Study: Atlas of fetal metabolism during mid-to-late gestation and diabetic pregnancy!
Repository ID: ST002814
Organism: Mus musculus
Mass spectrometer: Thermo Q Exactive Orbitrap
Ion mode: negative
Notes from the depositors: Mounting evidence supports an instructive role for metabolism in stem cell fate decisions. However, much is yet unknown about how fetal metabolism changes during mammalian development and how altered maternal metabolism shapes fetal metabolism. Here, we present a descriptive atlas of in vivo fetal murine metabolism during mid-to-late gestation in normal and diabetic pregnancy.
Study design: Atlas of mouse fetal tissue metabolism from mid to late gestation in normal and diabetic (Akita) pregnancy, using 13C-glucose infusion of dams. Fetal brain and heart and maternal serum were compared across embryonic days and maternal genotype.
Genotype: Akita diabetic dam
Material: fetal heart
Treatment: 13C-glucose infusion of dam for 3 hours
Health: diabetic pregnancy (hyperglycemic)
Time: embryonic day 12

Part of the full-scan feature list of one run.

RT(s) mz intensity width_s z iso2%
478 293.0982 2.4e5 37 - -
478 145.0493 2.2e5 24 - -
478 286.0092 2.1e5 15 - -
478 79.9555 2.0e5 15 - -
478 594.1399 1.2e5 15 1 -
478 324.0929 1.1e5 21 - -
478 286.0808 8.0e4 22 - -
478 292.0277 7.8e4 15 - -
478 286.0251 7.7e4 19 - -
478 193.0343 7.5e4 40 - -
478 593.1422 6.4e4 16 - -
478 292.0928 6.4e4 15 - -
478 189.0394 6.1e4 62 - -
478 180.0289 5.6e4 56 - -
478 601.1278 5.3e4 12 - -
478 364.0367 5.2e4 15 - -
478 302.0981 5.2e4 19 - -
478 461.1132 5.1e4 18 - -
478 585.1657 5.0e4 18 - -
478 199.0366 3.7e4 19 - -
478 251.0512 3.4e4 28 - -
478 344.0049 3.2e4 12 - -
478 136.0059 3.0e4 18 - -
478 73.0200 2.7e4 12 - -
478 195.0298 2.2e4 25 - -
481 144.0050 2.0e5 69 - -
481 290.0619 1.7e5 24 - -
481 455.0937 8.4e4 15 - -
481 302.0540 8.3e4 25 - -
481 146.0903 7.5e4 25 - -
481 71.5149 7.4e4 24 - -
481 191.0653 4.6e4 31 - -
481 243.0616 3.8e4 15 - -
481 107.0439 3.2e4 18 - -
481 205.0709 2.9e4 25 - -
481 94.9896 2.4e4 169 - -
481 320.0102 2.2e4 15 - -
484 204.0502 1.7e5 18 - -
484 308.0977 1.5e5 15 - -
484 146.0370 1.4e5 28 - -
484 147.0674 1.3e5 25 - -
484 397.1136 1.2e5 19 - -
484 146.0561 1.1e5 18 - -
484 292.0662 1.1e5 28 - -
484 472.1349 1.1e5 22 - -
484 756.1909 1.0e5 18 - -
484 294.1012 9.6e4 28 - -
484 762.2125 9.0e4 15 - -
484 286.0014 8.5e4 18 - -
484 144.0652 8.3e4 31 - -
484 291.0826 6.9e4 18 - -
484 146.0349 6.8e4 19 - -
484 638.1590 6.1e4 15 1 -
484 423.0289 4.8e4 22 - -
484 501.1148 4.7e4 12 - -
484 170.0332 4.7e4 28 - -
484 310.1045 4.6e4 22 - -
484 456.0977 4.3e4 15 - -
484 441.1003 4.2e4 15 - -
484 170.0192 4.0e4 22 - -
484 202.0023 4.0e4 31 - -
484 308.0717 3.8e4 19 - -
484 489.1410 2.7e4 19 - -
484 269.2478 2.2e4 31 - -
487 135.0385 2.8e5 12 - -
487 145.9979 2.7e5 19 - -
487 282.0281 2.3e5 28 - -
487 146.0925 2.3e5 9 - -
487 175.0235 2.0e5 22 1 -
487 200.0681 1.9e5 22 - -
487 201.0587 1.2e5 22 - -
487 146.0675 1.2e5 22 - -
487 152.0007 1.1e5 22 - -
487 652.1905 1.0e5 19 - -
487 202.0621 9.7e4 19 - -
487 244.1006 9.1e4 25 - -
487 146.0325 8.6e4 28 - -
487 258.0379 7.4e4 15 - -
487 799.2435 7.4e4 15 1 -
487 190.0347 6.9e4 62 - -
487 361.1010 5.2e4 12 - -
487 182.8979 5.0e4 56 - -
487 226.0476 4.8e4 22 - -
487 243.9578 4.8e4 12 - -
487 658.2099 3.6e4 12 - -
487 72.0076 3.2e4 25 - -
487 805.2628 3.0e4 12 - -
487 199.0238 2.3e4 22 - -
490 147.0417 2.6e5 22 - -
490 168.0417 2.0e5 25 - -
490 427.1238 1.8e5 19 - -
490 280.0349 1.5e5 19 - -
490 659.2297 1.5e5 19 - -
490 476.1635 1.3e5 19 - -
490 104.0613 1.3e5 22 - -
490 95.9603 1.3e5 22 - -
490 228.0633 1.2e5 19 - -
490 132.0228 1.1e5 9 - -
490 660.2327 1.1e5 16 - -
490 295.1046 9.0e4 25 - -
